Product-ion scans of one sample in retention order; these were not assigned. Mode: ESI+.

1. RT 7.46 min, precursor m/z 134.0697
(77.0399,11%); (89.0604,9%); (123.9644,28%); (134.0723,100%)

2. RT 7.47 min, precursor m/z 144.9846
(121.9656,100%); (131.9617,10%); (144.9822,36%)

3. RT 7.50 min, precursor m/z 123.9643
(80.9245,8%); (99.9493,5%); (108.9577,5%); (110.9450,4%); (113.9619,7%); (121.9719,7%); (123.9645,100%)

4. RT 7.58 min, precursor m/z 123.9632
(123.0926,6%); (123.9317,5%); (123.9639,100%); (124.0444,6%); (124.0854,75%)

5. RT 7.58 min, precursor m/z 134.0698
(121.9611,8%); (123.9648,78%); (124.9643,5%); (126.0008,9%); (134.0717,100%)

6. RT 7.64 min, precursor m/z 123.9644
(113.9619,8%); (123.9651,100%)

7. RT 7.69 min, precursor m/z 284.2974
(79.0537,10%); (85.1030,10%); (95.0866,9%); (101.0565,14%); (113.0585,6%); (116.1089,7%); (149.1376,9%); (155.0998,7%); (169.9822,8%); (174.8222,7%); (193.1860,8%); (208.8846,7%); (209.8827,8%); (226.8905,12%); (228.9127,7%); (237.8768,8%); (241.8734,15%); (249.8827,6%); (254.8885,7%); (259.8852,17%); (260.8362,10%); (261.8996,10%); (266.2320,5%); (282.2898,9%); (284.2955,100%)

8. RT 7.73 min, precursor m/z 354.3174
(75.0207,14%); (115.0508,6%); (118.0703,10%); (123.0545,5%); (131.0835,9%); (147.0869,22%); (153.0962,9%); (225.2142,8%); (230.1366,7%); (262.2418,8%); (313.2901,44%); (321.6692,11%); (330.8175,6%); (331.3034,100%); (332.3028,33%); (349.3097,11%); (354.3196,59%)

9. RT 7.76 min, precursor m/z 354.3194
(78.0056,5%); (81.0729,9%); (90.0456,9%); (97.0983,7%); (111.0680,8%); (111.1150,8%); (113.0504,8%); (114.1351,6%); (117.0728,8%); (118.0739,12%); (119.0664,8%); (135.0885,8%); (145.1014,9%); (149.0999,6%); (167.1086,6%); (184.0988,5%); (195.2065,6%); (220.9576,6%); (246.9114,13%); (295.2776,7%); (309.8405,5%); (313.2878,11%); (314.2979,5%); (331.2006,6%); (331.3050,100%); (332.3045,26%); (333.2933,6%); (338.1878,5%); (349.2890,6%); (349.3182,15%); (350.3109,11%); (354.3176,52%)

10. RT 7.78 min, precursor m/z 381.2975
(85.0985,6%); (123.1185,6%); (129.0484,6%); (135.1169,9%); (145.0402,6%); (163.1491,6%); (173.1184,9%); (194.0896,4%); (198.1725,9%); (216.9840,5%); (240.2295,6%); (294.1446,6%); (321.3199,6%); (338.3440,6%); (363.1801,6%); (363.3136,7%); (368.9971,7%); (381.3024,100%)

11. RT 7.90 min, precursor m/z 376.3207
(85.1042,7%); (151.0338,7%); (155.1434,5%); (195.1032,8%); (195.1398,10%); (228.9615,5%); (229.1902,5%); (265.8394,5%); (336.0862,5%); (341.2969,5%); (358.3100,6%); (358.3445,6%); (360.3115,9%); (374.2639,4%); (376.3250,100%)

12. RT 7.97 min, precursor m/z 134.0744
(80.0576,3%); (89.0618,4%); (106.0663,2%); (117.0913,3%); (123.9638,38%); (124.9647,3%); (134.0711,100%)

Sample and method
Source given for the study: Homo sapiens
Acquired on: maXis
Study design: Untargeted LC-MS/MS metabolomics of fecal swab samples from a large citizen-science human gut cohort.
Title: AmericanGut3K dataset
